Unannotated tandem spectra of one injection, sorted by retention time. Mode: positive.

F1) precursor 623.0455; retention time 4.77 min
DOMINANT (25-100%): 477.988 / 540.006 / 558.019. INTERMEDIATE (5-25%): 290.926 / 331.953 / 351.960 / 393.969 / 413.974 / 415.972 / 455.987 / 457.983 / 475.992 / 478.982 / 541.007.

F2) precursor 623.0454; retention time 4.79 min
DOMINANT (25-100%): 477.987 / 540.005 / 558.016. INTERMEDIATE (5-25%): 289.942 / 331.953 / 351.959 / 393.973 / 413.976 / 415.971 / 455.988 / 457.981 / 475.993 / 541.003. MINOR (0-5%): 353.955.

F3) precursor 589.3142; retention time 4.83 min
DOMINANT (25-100%): 406.213 / 421.234 / 464.218 / 465.224 / 466.231. INTERMEDIATE (5-25%): 333.179 / 346.191 / 348.208 / 349.216 / 393.200 / 405.206 / 422.240 / 447.215 / 467.234.

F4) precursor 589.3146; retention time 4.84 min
DOMINANT (25-100%): 348.203 / 464.217 / 465.223 / 466.231. INTERMEDIATE (5-25%): 299.141 / 333.181 / 346.192 / 349.210 / 392.197 / 406.209 / 407.222 / 421.231 / 447.226 / 467.237.

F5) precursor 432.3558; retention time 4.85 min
DOMINANT (25-100%): 162.127 / 396.322 / 414.336 / 415.340. INTERMEDIATE (5-25%): 98.096 / 123.079 / 140.105 / 158.126 / 161.128 / 164.133 / 255.204 / 273.221 / 289.212 / 397.324.

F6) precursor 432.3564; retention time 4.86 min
DOMINANT (25-100%): 162.126 / 414.337 / 415.343. INTERMEDIATE (5-25%): 81.069 / 123.082 / 133.101 / 140.105 / 159.115 / 161.132 / 163.113 / 255.206 / 396.325 / 397.330 / 414.280.

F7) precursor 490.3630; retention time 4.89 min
DOMINANT (25-100%): 161.132 / 255.209 / 273.221 / 383.294 / 412.319 / 430.333 / 431.333. INTERMEDIATE (5-25%): 147.114 / 161.097 / 165.088 / 274.224 / 413.324 / 472.343 / 473.349.

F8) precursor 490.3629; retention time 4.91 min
DOMINANT (25-100%): 273.220 / 383.293 / 412.321 / 430.331 / 431.335. INTERMEDIATE (5-25%): 121.063 / 161.132 / 178.121 / 255.210 / 256.214 / 274.224 / 384.296 / 413.323 / 472.342.

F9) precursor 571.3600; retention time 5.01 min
DOMINANT (25-100%): 355.263. INTERMEDIATE (5-25%): 137.059 / 145.099 / 258.077 / 273.181 / 319.236 / 337.259 / 356.268 / 357.270 / 373.273 / 374.282. MINOR (0-5%): 147.117 / 213.169 / 245.150.

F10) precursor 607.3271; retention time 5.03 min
DOMINANT (25-100%): 166.086 / 291.169. INTERMEDIATE (5-25%): 137.053 / 148.073 / 149.076 / 163.077 / 167.089 / 180.101 / 253.110 / 273.158 / 274.154 / 292.167 / 301.150 / 482.237.

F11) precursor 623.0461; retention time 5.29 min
DOMINANT (25-100%): 477.988 / 540.006 / 558.017. INTERMEDIATE (5-25%): 125.990 / 289.944 / 331.952 / 351.965 / 393.970 / 413.977 / 415.971 / 455.986 / 457.981 / 475.992 / 541.007.

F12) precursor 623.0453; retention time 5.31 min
DOMINANT (25-100%): 455.988 / 477.989 / 540.007 / 558.015. INTERMEDIATE (5-25%): 289.943 / 331.952 / 351.959 / 352.947 / 393.970 / 413.973 / 415.970 / 475.992 / 478.986 / 541.012.

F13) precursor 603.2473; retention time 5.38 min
DOMINANT (25-100%): 328.080 / 329.087 / 479.160 / 480.159. INTERMEDIATE (5-25%): 177.054 / 299.115 / 330.092 / 331.094 / 406.123 / 427.198 / 453.170 / 478.146 / 481.165 / 500.998.

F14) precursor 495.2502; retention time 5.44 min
DOMINANT (25-100%): 447.239 / 453.257 / 465.255. INTERMEDIATE (5-25%): 121.100 / 355.264 / 397.269 / 411.216 / 429.233 / 435.204 / 435.245 / 448.241 / 454.259 / 466.248 / 483.253.

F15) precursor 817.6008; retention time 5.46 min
DOMINANT (25-100%): 355.263 / 373.272. INTERMEDIATE (5-25%): 356.267 / 374.276. MINOR (0-5%): 319.238 / 337.251 / 338.256 / 357.274 / 371.260 / 375.278 / 391.282 / 799.566.

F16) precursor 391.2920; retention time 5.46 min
DOMINANT (25-100%): 119.087 / 133.100 / 145.099 / 147.116 / 159.116 / 213.163 / 355.262. INTERMEDIATE (5-25%): 95.084 / 105.069 / 107.084 / 121.098 / 161.131 / 245.152 / 356.268.

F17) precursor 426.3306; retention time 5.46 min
DOMINANT (25-100%): 355.261. INTERMEDIATE (5-25%): 105.068 / 107.084 / 145.100 / 147.115 / 159.115 / 199.149 / 213.161 / 227.176 / 245.151 / 254.200 / 356.264 / 393.211 / 411.221.

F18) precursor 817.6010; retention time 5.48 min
DOMINANT (25-100%): 355.262 / 373.273 / 374.276. INTERMEDIATE (5-25%): 193.079 / 337.246 / 356.264 / 375.273. MINOR (0-5%): 245.148 / 338.252 / 391.291 / 423.106 / 454.118 / 813.435.

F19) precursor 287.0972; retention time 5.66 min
DOMINANT (25-100%): 133.063 / 153.017. INTERMEDIATE (5-25%): 118.038 / 154.019 / 161.058. MINOR (0-5%): 68.996 / 79.054 / 97.028 / 103.053 / 105.044 / 105.070 / 106.072 / 109.063 / 137.061.

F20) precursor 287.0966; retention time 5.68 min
DOMINANT (25-100%): 133.064 / 153.016. INTERMEDIATE (5-25%): 103.054 / 118.040 / 161.059. MINOR (0-5%): 69.032 / 97.026 / 105.071 / 121.063 / 134.068 / 154.019 / 162.059.

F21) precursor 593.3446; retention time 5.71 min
DOMINANT (25-100%): 180.100 / 303.169. INTERMEDIATE (5-25%): 304.176 / 343.163 / 344.172 / 468.257. MINOR (0-5%): 123.079 / 124.078 / 181.106 / 209.080 / 445.022.

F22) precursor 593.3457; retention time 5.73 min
DOMINANT (25-100%): 180.101 / 181.103 / 303.168 / 343.159. INTERMEDIATE (5-25%): 124.074 / 188.067 / 293.131 / 295.143 / 304.185 / 344.169 / 468.246.

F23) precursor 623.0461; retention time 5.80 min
DOMINANT (25-100%): 477.989 / 540.006 / 558.016. INTERMEDIATE (5-25%): 331.953 / 351.958 / 353.954 / 393.971 / 413.979 / 415.973 / 455.987 / 457.985 / 475.992 / 541.007. MINOR (0-5%): 287.947.

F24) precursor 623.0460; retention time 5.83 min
DOMINANT (25-100%): 477.989 / 540.006 / 558.016. INTERMEDIATE (5-25%): 269.937 / 291.934 / 331.951 / 351.961 / 393.970 / 413.978 / 415.971 / 455.986 / 457.985 / 475.993 / 541.008.

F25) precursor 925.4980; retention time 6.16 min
DOMINANT (25-100%): 418.300 / 429.205.

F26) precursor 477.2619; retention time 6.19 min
DOMINANT (25-100%): 413.236 / 431.247 / 449.255. INTERMEDIATE (5-25%): 82.944 / 123.041 / 236.076 / 239.154 / 395.227 / 414.242 / 432.246 / 450.262 / 451.270 / 467.263 / 468.271.

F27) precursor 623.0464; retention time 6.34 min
DOMINANT (25-100%): 477.988 / 540.005 / 558.019. INTERMEDIATE (5-25%): 269.935 / 331.954 / 351.959 / 353.952 / 393.970 / 413.975 / 415.974 / 455.986 / 457.986 / 475.992 / 559.013.

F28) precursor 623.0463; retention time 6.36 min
DOMINANT (25-100%): 477.989 / 540.005 / 558.015. INTERMEDIATE (5-25%): 269.936 / 289.941 / 331.951 / 351.958 / 393.970 / 413.973 / 415.971 / 455.990 / 475.992 / 541.008.

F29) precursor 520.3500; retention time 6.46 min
DOMINANT (25-100%): 184.071. INTERMEDIATE (5-25%): 86.096 / 104.106 / 124.999 / 185.078. MINOR (0-5%): 137.058 / 163.074 / 258.112 / 270.867.

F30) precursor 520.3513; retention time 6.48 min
DOMINANT (25-100%): 104.105 / 184.072. INTERMEDIATE (5-25%): 86.097 / 125.000. MINOR (0-5%): 79.053 / 87.097 / 163.012 / 166.060 / 185.078 / 258.109 / 337.271 / 346.345 / 502.327.

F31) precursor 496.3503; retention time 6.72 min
DOMINANT (25-100%): 104.106 / 184.072. INTERMEDIATE (5-25%): 86.095 / 124.998 / 185.075. MINOR (0-5%): 71.073 / 80.023 / 105.108 / 123.042 / 137.057 / 157.015 / 313.274 / 478.332 / 479.333.

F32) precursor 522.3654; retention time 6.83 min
DOMINANT (25-100%): 184.073. INTERMEDIATE (5-25%): 80.946 / 104.106 / 124.997 / 185.075 / 192.076 / 221.108 / 252.130 / 339.296 / 522.364.

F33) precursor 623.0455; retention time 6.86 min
DOMINANT (25-100%): 475.991 / 477.987 / 540.006 / 558.017. INTERMEDIATE (5-25%): 289.941 / 331.947 / 351.959 / 353.953 / 393.969 / 395.967 / 413.976 / 415.971 / 455.988 / 541.005.

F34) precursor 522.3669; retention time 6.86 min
DOMINANT (25-100%): 104.105 / 184.072. INTERMEDIATE (5-25%): 86.094 / 124.997 / 185.076 / 339.282 / 504.341. MINOR (0-5%): 105.107 / 121.099 / 166.064 / 181.027 / 258.107 / 293.129.

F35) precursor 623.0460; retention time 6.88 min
DOMINANT (25-100%): 477.988 / 540.007 / 558.019. INTERMEDIATE (5-25%): 331.955 / 351.962 / 393.969 / 413.976 / 415.973 / 455.988 / 475.996 / 541.010. MINOR (0-5%): 289.946 / 333.952 / 371.966.

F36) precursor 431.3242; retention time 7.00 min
DOMINANT (25-100%): 157.101 / 159.116 / 253.195 / 271.205. INTERMEDIATE (5-25%): 95.084 / 107.085 / 121.100 / 145.098 / 147.115 / 175.109 / 211.147 / 254.198 / 272.210 / 413.300.

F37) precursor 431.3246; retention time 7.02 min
DOMINANT (25-100%): 157.100 / 253.194 / 271.205. INTERMEDIATE (5-25%): 109.101 / 131.083 / 133.100 / 143.085 / 145.100 / 147.115 / 159.116 / 175.110 / 254.199 / 272.208 / 413.302.

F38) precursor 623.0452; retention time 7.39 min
DOMINANT (25-100%): 455.985 / 477.991 / 540.006 / 558.016. INTERMEDIATE (5-25%): 168.000 / 331.952 / 393.970 / 394.965 / 413.974 / 415.973 / 457.985 / 475.992 / 478.984 / 541.008.

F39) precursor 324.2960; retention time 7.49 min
DOMINANT (25-100%): 62.059 / 67.054 / 79.053 / 81.070 / 95.084. INTERMEDIATE (5-25%): 82.070 / 91.053 / 93.069 / 98.060 / 109.101 / 119.086 / 121.100 / 133.100 / 306.277.

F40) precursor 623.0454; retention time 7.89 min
DOMINANT (25-100%): 477.988 / 540.006 / 558.018. INTERMEDIATE (5-25%): 289.944 / 331.952 / 351.963 / 393.970 / 413.979 / 415.971 / 455.987 / 475.993 / 541.010 / 559.019. MINOR (0-5%): 457.978.

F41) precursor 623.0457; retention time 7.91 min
DOMINANT (25-100%): 475.994 / 477.989 / 540.006 / 558.016. INTERMEDIATE (5-25%): 289.942 / 331.951 / 353.955 / 373.959 / 393.969 / 413.973 / 415.974 / 455.989 / 476.998 / 541.013.

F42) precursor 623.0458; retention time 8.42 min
DOMINANT (25-100%): 477.990 / 540.007 / 558.015. INTERMEDIATE (5-25%): 289.946 / 331.953 / 333.946 / 351.956 / 393.972 / 413.978 / 415.974 / 455.988 / 475.993 / 478.992 / 541.006.

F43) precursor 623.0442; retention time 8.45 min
DOMINANT (25-100%): 477.989 / 540.006 / 558.017. INTERMEDIATE (5-25%): 353.952 / 393.974 / 413.977 / 415.975 / 455.985 / 457.980 / 475.993 / 478.975 / 541.004 / 559.018. MINOR (0-5%): 329.955.

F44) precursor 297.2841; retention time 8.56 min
DOMINANT (25-100%): 67.054 / 69.069 / 79.054 / 81.069 / 83.085 / 93.069 / 95.085 / 97.064 / 97.101 / 107.085 / 111.079 / 121.100 / 135.113 / 149.132.

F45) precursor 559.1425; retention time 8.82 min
DOMINANT (25-100%): 132.989 / 135.078 / 237.108 / 281.139 / 299.064 / 359.210.

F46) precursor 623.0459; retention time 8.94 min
DOMINANT (25-100%): 477.990 / 540.006 / 558.021. INTERMEDIATE (5-25%): 287.949 / 289.941 / 331.956 / 371.969 / 393.971 / 413.975 / 415.973 / 455.985 / 475.994 / 478.992 / 541.013.

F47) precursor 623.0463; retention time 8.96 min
DOMINANT (25-100%): 477.989 / 540.007. INTERMEDIATE (5-25%): 289.943 / 331.953 / 351.957 / 353.952 / 393.971 / 413.969 / 415.971 / 455.989 / 475.998 / 541.008 / 558.016 / 559.017.

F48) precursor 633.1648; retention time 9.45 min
DOMINANT (25-100%): 83.058 / 90.977 / 158.962 / 163.073 / 181.081 / 209.071 / 226.950 / 242.852 / 272.117 / 285.129 / 353.189 / 355.065 / 362.855 / 630.464.

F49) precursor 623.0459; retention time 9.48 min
DOMINANT (25-100%): 475.992 / 540.004 / 558.014. INTERMEDIATE (5-25%): 216.920 / 226.950 / 331.957 / 393.972 / 413.974 / 415.975 / 455.987 / 457.980 / 477.986 / 541.004 / 621.411.

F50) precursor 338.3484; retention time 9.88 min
DOMINANT (25-100%): 69.069 / 79.053 / 81.069 / 83.085 / 86.058 / 93.069 / 95.084 / 97.064 / 97.100 / 100.075 / 107.085 / 111.079 / 121.100 / 135.116.

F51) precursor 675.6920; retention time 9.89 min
DOMINANT (25-100%): 321.316 / 338.340. INTERMEDIATE (5-25%): 97.100 / 109.100 / 128.104 / 135.116 / 156.136 / 184.169 / 303.302 / 322.316 / 339.346. MINOR (0-5%): 83.084 / 163.147 / 200.952.

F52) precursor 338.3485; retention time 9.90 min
DOMINANT (25-100%): 69.069 / 79.053 / 81.069 / 83.085 / 93.069 / 95.085 / 97.064 / 97.100 / 100.074 / 107.084 / 111.079 / 114.090 / 121.100 / 135.115.

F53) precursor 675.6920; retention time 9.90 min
DOMINANT (25-100%): 338.341 / 339.344. INTERMEDIATE (5-25%): 83.085 / 97.100 / 109.099 / 135.116 / 303.303 / 321.315. MINOR (0-5%): 100.075 / 149.131 / 163.145 / 198.184 / 226.213 / 322.316.

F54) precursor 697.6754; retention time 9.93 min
DOMINANT (25-100%): 360.324 / 361.328. INTERMEDIATE (5-25%): 123.039 / 226.952 / 237.113. MINOR (0-5%): 103.013 / 123.078 / 137.052 / 174.951 / 177.090 / 211.099 / 293.135 / 323.148 / 353.152.

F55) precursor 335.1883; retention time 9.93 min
DOMINANT (25-100%): 69.069 / 81.068 / 83.085 / 93.069 / 95.085 / 97.063 / 97.101 / 100.074 / 107.085 / 109.100 / 111.079 / 114.090 / 121.101 / 135.117.

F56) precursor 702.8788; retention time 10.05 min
DOMINANT (25-100%): 158.960 / 226.951 / 294.942 / 362.921 / 430.911 / 700.567 / 701.323. INTERMEDIATE (5-25%): 177.086 / 209.075 / 253.107 / 267.116 / 295.158 / 365.156 / 365.197.

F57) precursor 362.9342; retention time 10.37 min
DOMINANT (25-100%): 90.976 / 158.961 / 226.950. INTERMEDIATE (5-25%): 123.040 / 191.067 / 235.096 / 237.106 / 293.138 / 295.151 / 305.214 / 306.174 / 361.155 / 361.236 / 361.268.

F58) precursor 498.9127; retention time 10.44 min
DOMINANT (25-100%): 158.964 / 226.950. INTERMEDIATE (5-25%): 90.975 / 123.041 / 165.050 / 179.104 / 211.093 / 237.109 / 251.124 / 253.102 / 283.109 / 311.146 / 497.245 / 497.265.

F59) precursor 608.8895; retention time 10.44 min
DOMINANT (25-100%): 200.950. INTERMEDIATE (5-25%): 123.040 / 137.055 / 158.962 / 163.070 / 197.080 / 221.110 / 226.951 / 237.105 / 293.132 / 311.182 / 367.171 / 421.225 / 607.344.

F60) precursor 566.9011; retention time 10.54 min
DOMINANT (25-100%): 226.951. INTERMEDIATE (5-25%): 90.976 / 123.041 / 124.045 / 158.963 / 181.084 / 197.077 / 227.954 / 237.109 / 251.123 / 253.105 / 267.125 / 362.928 / 565.337.

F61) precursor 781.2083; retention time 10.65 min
DOMINANT (25-100%): 181.080 / 200.951 / 226.951 / 336.925. INTERMEDIATE (5-25%): 163.072 / 179.068 / 195.097 / 253.102 / 283.130 / 294.931 / 311.145 / 378.910 / 379.170 / 420.890.

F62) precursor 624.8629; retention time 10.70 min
DOMINANT (25-100%): 622.030. INTERMEDIATE (5-25%): 216.920 / 226.951 / 477.986 / 540.005 / 623.028. MINOR (0-5%): 137.055 / 158.964 / 181.081 / 200.951 / 223.093 / 393.974 / 455.996 / 558.008.

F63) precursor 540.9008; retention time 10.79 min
DOMINANT (25-100%): 200.951 / 336.923. INTERMEDIATE (5-25%): 123.040 / 179.071 / 179.100 / 181.081 / 216.920 / 226.949 / 237.108 / 256.258 / 283.114 / 293.135 / 295.151 / 539.286.

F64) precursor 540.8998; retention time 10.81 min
DOMINANT (25-100%): 200.951. INTERMEDIATE (5-25%): 123.040 / 158.964 / 177.086 / 181.084 / 193.080 / 195.098 / 237.109 / 251.127 / 267.121 / 295.153 / 336.925 / 538.262 / 539.285.

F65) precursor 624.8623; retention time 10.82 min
DOMINANT (25-100%): 622.029. INTERMEDIATE (5-25%): 216.922 / 226.950 / 477.988 / 540.003 / 623.030. MINOR (0-5%): 90.975 / 123.040 / 158.963 / 200.953 / 209.076 / 237.109 / 455.985 / 558.016.

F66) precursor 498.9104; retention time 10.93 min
DOMINANT (25-100%): 90.976 / 158.963 / 226.950. INTERMEDIATE (5-25%): 123.039 / 137.055 / 139.072 / 181.081 / 209.082 / 228.949 / 237.107 / 251.125 / 298.968 / 309.159 / 497.236.

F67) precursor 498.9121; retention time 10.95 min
DOMINANT (25-100%): 158.963 / 226.949. INTERMEDIATE (5-25%): 83.060 / 90.975 / 123.041 / 137.055 / 177.084 / 181.078 / 209.076 / 216.922 / 237.109 / 251.123 / 309.158 / 497.228.

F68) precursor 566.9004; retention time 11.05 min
DOMINANT (25-100%): 90.975 / 158.964 / 226.950. INTERMEDIATE (5-25%): 179.068 / 223.095 / 263.123 / 265.104 / 277.138 / 282.275 / 295.111 / 310.310 / 362.922 / 564.600 / 565.366.

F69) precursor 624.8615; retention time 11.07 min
DOMINANT (25-100%): 622.028. INTERMEDIATE (5-25%): 216.923 / 226.951 / 237.111 / 477.990 / 540.005 / 623.032. MINOR (0-5%): 123.041 / 158.965 / 200.949 / 218.925 / 227.957 / 416.978 / 558.016.

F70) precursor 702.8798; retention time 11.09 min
DOMINANT (25-100%): 226.950. INTERMEDIATE (5-25%): 90.975 / 123.039 / 158.962 / 181.084 / 193.084 / 197.071 / 216.922 / 237.110 / 294.933 / 362.927 / 399.251 / 430.917 / 700.639.

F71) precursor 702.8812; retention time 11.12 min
DOMINANT (25-100%): 226.952 / 362.930. INTERMEDIATE (5-25%): 90.975 / 123.039 / 158.963 / 200.950 / 216.925 / 218.922 / 227.954 / 237.109 / 277.136 / 430.920 / 529.435 / 699.418.

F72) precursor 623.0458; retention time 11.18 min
DOMINANT (25-100%): 200.952 / 216.922 / 226.950 / 352.898. INTERMEDIATE (5-25%): 158.965 / 209.072 / 293.133 / 295.150 / 305.174 / 309.165 / 336.932 / 423.240 / 540.011 / 621.304.

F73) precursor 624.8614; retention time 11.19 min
DOMINANT (25-100%): 622.030. INTERMEDIATE (5-25%): 200.952 / 216.922 / 226.950 / 540.004 / 558.015 / 623.034. MINOR (0-5%): 123.040 / 137.057 / 158.963 / 195.099 / 218.918 / 456.003 / 477.994.

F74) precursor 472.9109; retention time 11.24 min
DOMINANT (25-100%): 200.950. INTERMEDIATE (5-25%): 64.977 / 121.061 / 123.042 / 193.088 / 195.094 / 197.076 / 198.082 / 209.077 / 226.946 / 265.100 / 403.189 / 471.231 / 471.364.

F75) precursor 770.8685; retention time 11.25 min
DOMINANT (25-100%): 226.950. INTERMEDIATE (5-25%): 90.977 / 123.040 / 152.078 / 158.964 / 179.067 / 181.081 / 200.949 / 237.106 / 253.106 / 317.176 / 336.932 / 362.925 / 430.913.

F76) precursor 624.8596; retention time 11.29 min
DOMINANT (25-100%): 622.029. INTERMEDIATE (5-25%): 158.962 / 200.951 / 216.921 / 226.950 / 540.008 / 623.030. MINOR (0-5%): 123.041 / 181.082 / 351.960 / 393.967 / 475.997 / 477.986 / 558.012.

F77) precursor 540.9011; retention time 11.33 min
DOMINANT (25-100%): 200.951. INTERMEDIATE (5-25%): 64.978 / 83.060 / 90.975 / 123.038 / 158.962 / 181.083 / 226.949 / 233.117 / 251.087 / 256.265 / 282.281 / 287.129 / 293.132.

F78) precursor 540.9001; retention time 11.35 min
DOMINANT (25-100%): 200.950. INTERMEDIATE (5-25%): 64.977 / 123.040 / 158.962 / 179.066 / 209.078 / 221.118 / 226.948 / 237.108 / 251.116 / 253.106 / 311.289 / 351.175 / 539.293.

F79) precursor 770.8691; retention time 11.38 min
DOMINANT (25-100%): 226.951 / 362.926. INTERMEDIATE (5-25%): 90.974 / 123.041 / 158.965 / 197.078 / 216.923 / 237.106 / 251.120 / 294.938 / 295.150 / 311.148 / 430.913 / 483.231.

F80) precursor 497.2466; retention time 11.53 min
DOMINANT (25-100%): 90.976 / 123.040 / 158.963 / 226.951. INTERMEDIATE (5-25%): 137.056 / 179.103 / 193.082 / 197.081 / 209.076 / 223.095 / 235.093 / 237.111 / 253.102 / 318.794.

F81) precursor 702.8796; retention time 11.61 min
DOMINANT (25-100%): 226.951. INTERMEDIATE (5-25%): 90.975 / 158.963 / 163.074 / 200.950 / 253.104 / 362.925 / 430.910 / 699.632. MINOR (0-5%): 205.043 / 294.936 / 337.167 / 671.375 / 700.621.

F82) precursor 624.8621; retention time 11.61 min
DOMINANT (25-100%): 622.029. INTERMEDIATE (5-25%): 158.963 / 216.920 / 226.949 / 540.012 / 623.031. MINOR (0-5%): 90.974 / 123.040 / 200.951 / 307.151 / 309.167 / 393.973 / 413.967 / 477.992.

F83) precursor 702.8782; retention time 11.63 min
DOMINANT (25-100%): 226.951 / 362.925. INTERMEDIATE (5-25%): 90.977 / 137.057 / 158.963 / 227.956 / 294.938 / 336.929 / 430.909 / 700.626. MINOR (0-5%): 123.038 / 193.084 / 216.923 / 699.624.

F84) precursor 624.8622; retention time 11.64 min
DOMINANT (25-100%): 622.028. INTERMEDIATE (5-25%): 216.920 / 226.950 / 477.980 / 540.006 / 558.016 / 623.029. MINOR (0-5%): 123.042 / 158.964 / 200.950 / 218.915 / 253.105 / 279.121 / 393.969.

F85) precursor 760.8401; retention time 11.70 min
DOMINANT (25-100%): 216.924 / 226.950 / 352.899. INTERMEDIATE (5-25%): 123.040 / 158.963 / 218.917 / 294.935 / 336.931 / 351.173 / 354.899 / 362.929 / 420.891 / 757.378 / 757.642.

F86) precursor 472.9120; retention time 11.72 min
DOMINANT (25-100%): 200.950. INTERMEDIATE (5-25%): 104.990 / 123.041 / 181.084 / 201.952 / 202.953 / 203.027 / 209.078 / 223.093 / 225.072 / 283.113 / 387.350 / 471.213 / 471.350.

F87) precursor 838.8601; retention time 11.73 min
DOMINANT (25-100%): 226.951 / 362.924 / 430.914 / 566.883. INTERMEDIATE (5-25%): 158.964 / 193.087 / 200.955 / 216.922 / 223.097 / 223.131 / 294.936 / 365.191 / 404.912 / 498.898.

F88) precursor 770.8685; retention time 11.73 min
DOMINANT (25-100%): 226.952 / 362.924 / 430.912. INTERMEDIATE (5-25%): 137.054 / 158.962 / 159.037 / 200.952 / 209.078 / 237.108 / 267.117 / 309.130 / 310.924 / 367.167 / 767.663.

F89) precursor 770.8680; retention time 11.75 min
DOMINANT (25-100%): 226.951 / 362.925. INTERMEDIATE (5-25%): 158.964 / 181.082 / 193.084 / 200.950 / 227.957 / 237.110 / 294.937 / 295.152 / 298.974 / 336.930 / 357.161 / 430.911.

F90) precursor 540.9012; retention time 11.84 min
DOMINANT (25-100%): 200.950. INTERMEDIATE (5-25%): 90.976 / 123.039 / 158.963 / 177.091 / 179.068 / 181.083 / 201.958 / 221.115 / 226.952 / 237.112 / 256.265 / 284.294 / 539.272.

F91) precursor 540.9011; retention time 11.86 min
DOMINANT (25-100%): 200.952. INTERMEDIATE (5-25%): 64.978 / 121.062 / 123.042 / 158.964 / 181.086 / 193.081 / 197.076 / 226.949 / 237.108 / 251.128 / 279.124 / 284.297 / 307.150.

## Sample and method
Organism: Homo sapiens
Mass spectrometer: maXis
This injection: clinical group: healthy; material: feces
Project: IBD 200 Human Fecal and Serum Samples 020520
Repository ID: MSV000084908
